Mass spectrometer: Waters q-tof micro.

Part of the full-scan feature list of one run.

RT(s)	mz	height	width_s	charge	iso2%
329	760.617	4.5e3	3	-	-
329	800.620	3.8e3	3	1	-
329	785.518	2.2e3	3	-	-
329	833.664	1.7e3	2	-	-
329	847.634	1.4e3	1	-	-
329	752.545	1.3e3	3	-	-
330	626.586	1.8e3	5	-	-
330	563.502	1.4e3	3	-	-
330	551.386	1.3e3	2	-	-
330	790.547	8.0e3	4	1	-
330	760.579	3.9e3	3	-	-
330	807.610	2.4e3	1	-	-
330	531.477	1.8e3	2	1	-
330	894.706	1.4e3	1	-	-
330	808.660	2.8e3	2	-	-
330	759.520	1.6e3	1	-	-
330	791.540	2.6e3	2	-	-
330	598.541	2.3e3	2	1	-
330	603.496	2.1e3	2	1	-
330	809.669	3.5e3	3	-	-
330	808.605	1.9e3	2	-	-
330	624.557	1.5e3	3	-	-
330	325.274	1.5e3	2	-	-
330	569.433	1.3e3	1	-	-
331	664.457	4.5e3	6	-	-
331	826.571	2.8e3	3	1	-
331	313.274	2.4e3	2	-	-
331	732.556	1.8e3	3	-	-
331	765.527	1.6e3	1	-	-
331	904.661	1.3e3	2	-	-
331	850.661	9.1e3	2	1	-
331	806.605	5.5e3	5	-	-
331	779.616	2.4e3	3	-	-
331	810.661	2.1e3	3	-	-
331	820.579	1.7e3	2	-	-
331	764.612	1.6e3	3	-	-
331	738.616	1.3e3	3	-	-
331	826.644	5.5e3	2	-	-
331	686.573	3.6e3	2	1	-
331	870.636	2.2e3	3	-	-
331	914.658	1.7e3	1	-	-
331	844.601	1.4e3	2	-	-
331	807.628	6.8e3	2	-	-
331	809.644	3.8e3	2	-	-
331	691.533	3.1e3	2	1	-
331	707.503	2.6e3	2	-	-
331	734.568	2.0e3	5	-	-
331	629.514	1.5e3	2	-	-
332	820.618	6.8e3	2	-	-
332	846.636	4.6e3	4	-	-
332	834.645	2.0e3	4	-	-
332	812.656	1.0e4	2	-	-
332	844.613	3.0e3	3	1	-
332	551.376	2.4e3	5	-	-
332	818.593	1.5e3	3	-	-
332	640.573	1.4e3	2	-	-
333	835.666	4.7e3	6	-	-
333	667.527	4.6e3	3	1	15
333	853.672	2.1e3	3	-	-
333	645.542	1.8e3	2	1	-
333	844.642	1.5e3	6	-	-
333	918.617	1.4e3	3	-	-
333	810.603	8.5e3	5	1	-
333	662.573	5.0e3	3	1	15
333	770.589	2.9e3	2	-	-
333	693.544	2.7e3	3	1	-
333	639.569	2.1e3	2	-	-
333	392.294	1.6e3	2	-	-
333	361.274	1.3e3	3	-	-
333	831.688	6.6e3	3	1	-
333	888.646	5.2e3	4	-	-
333	783.627	5.1e3	1	-	-
333	762.595	4.3e3	5	-	-
333	683.501	4.0e3	3	1	15
333	688.588	2.8e3	4	1	-
333	824.543	2.0e3	3	1	-
333	815.622	1.7e3	1	-	-
333	869.674	1.4e3	9	-	-
333	852.641	2.8e3	2	-	-
333	623.621	2.4e3	2	1	-
333	718.571	2.1e3	7	-	-
333	791.553	1.9e3	3	-	-
333	841.573	1.7e3	3	-	-
333	689.587	1.6e3	4	-	-
334	837.631	5.4e3	3	1	-
334	889.641	4.8e3	3	1	16
334	805.639	4.4e3	5	-	-
334	812.695	1.9e3	1	-	-
334	904.609	1.6e3	2	1	40
334	842.581	1.4e3	7	-	-
334	834.663	1.4e3	3	-	-
334	587.551	2.7e3	2	1	-
334	784.653	1.8e3	3	-	-
334	878.606	4.8e3	3	1	20
334	837.617	4.7e3	2	-	-
334	898.701	2.0e3	2	1	-
334	610.624	1.3e3	2	-	-
334	930.621	3.2e3	3	1	-
334	839.627	1.3e3	2	-	-
334	769.583	4.1e3	3	-	-
334	914.670	1.5e3	3	-	-
334	732.552	1.4e3	4	-	-
335	790.560	5.0e3	14	-	-
335	784.580	3.7e3	3	1	-
335	918.692	3.3e3	4	1	-
335	892.603	2.5e3	6	-	-
335	866.588	1.8e3	4	-	-
335	758.572	1.4e3	5	-	-
335	186.222	1.3e3	4	-	-
335	916.680	8.9e3	2	1	-
335	568.568	6.4e3	2	1	12
335	590.548	3.6e3	2	1	-
335	666.580	2.1e3	5	-	-
335	938.654	1.5e3	3	1	-
335	836.573	1.4e3	3	-	-
335	754.576	1.1e4	3	1	-
335	814.569	2.7e3	3	1	-
335	338.344	2.6e3	6	-	-
335	826.614	2.3e3	2	-	-
335	860.683	1.9e3	4	-	-
335	943.709	1.5e3	2	-	-
335	827.692	1.3e3	2	-	-
335	825.685	7.3e3	2	-	-
335	758.225	2.5e3	2	1	70
335	735.572	2.3e3	7	1	-
335	606.522	1.8e3	2	-	-
336	795.623	4.0e3	1	-	-
336	831.681	1.4e3	1	-	-
336	854.665	6.3e3	5	1	20
336	873.654	2.7e3	3	1	-
336	823.634	2.6e3	4	-	-
336	841.583	1.4e3	2	-	-
336	721.505	2.5e3	3	-	-
336	942.693	1.8e3	3	-	-
336	863.620	3.0e3	1	-	-
336	914.656	1.5e3	3	1	-
337	872.652	4.3e3	3	-	-
337	916.668	3.1e3	1	-	-
337	777.644	8.8e3	4	-	-
337	892.679	7.6e3	9	1	-
337	852.679	4.9e3	1	-	-
337	814.623	3.1e3	2	-	-
337	667.513	2.4e3	2	-	-
337	865.612	2.3e3	5	-	-
337	815.686	1.8e3	4	-	-
337	795.638	3.5e3	4	-	-
337	338.341	2.6e3	20	1	-
337	836.680	1.7e3	1	-	-
337	914.674	1.6e3	1	-	-
337	651.536	1.5e3	1	-	-
337	846.634	8.7e3	3	1	-
337	827.668	3.4e3	2	-	-
337	832.686	2.1e3	4	1	-
337	629.549	2.0e3	2	1	-
337	812.595	9.3e3	6	-	-
337	835.657	2.1e3	2	-	-
337	805.584	1.4e3	1	-	-
338	864.607	4.7e3	5	-	-
338	747.574	4.5e3	3	-	-
338	890.661	3.3e3	3	1	-
338	628.373	1.6e3	2	1	-
338	651.528	1.3e3	2	-	-
338	804.591	3.5e3	1	-	-
338	807.675	2.8e3	2	-	-
338	812.644	5.3e3	2	-	-
338	184.074	3.7e3	3	-	-
338	814.600	2.7e3	2	1	-
338	748.900	5.5e3	1	-	-
338	789.578	2.3e3	2	-	-
338	906.579	2.0e3	3	-	-
338	551.879	1.7e3	4	-	-
339	773.609	6.0e3	3	-	-
339	806.674	4.7e3	2	-	-
339	1144.403	1.8e3	2	2	-
339	1178.911	1.6e3	1	-	-
339	854.558	1.5e3	3	-	-
339	1157.415	1.4e3	1	2	-
339	794.641	3.9e3	2	-	-
339	854.571	1.7e3	3	-	-
339	603.539	1.6e3	2	1	-
339	748.868	1.6e3	2	-	-
339	771.105	1.4e3	2	-	-
339	808.608	2.6e3	5	-	-
339	804.585	1.7e3	1	-	-
339	326.378	1.4e3	9	-	-
339	866.663	9.0e3	4	1	23
340	562.567	1.5e3	2	-	-
340	746.592	5.3e3	1	1	-
340	813.597	3.9e3	6	-	-
340	828.588	1.9e3	3	-	-
340	888.657	1.3e3	4	-	-
340	806.608	9.8e3	3	1	-
340	836.626	1.5e3	2	-	-
340	787.598	7.3e3	2	-	-
340	708.511	3.4e3	6	-	-
340	816.655	2.4e3	1	-	-
340	821.637	1.4e3	2	-	-
340	602.551	1.3e3	2	-	-
341	789.624	1.8e3	3	-	-
341	688.590	3.7e3	2	1	-
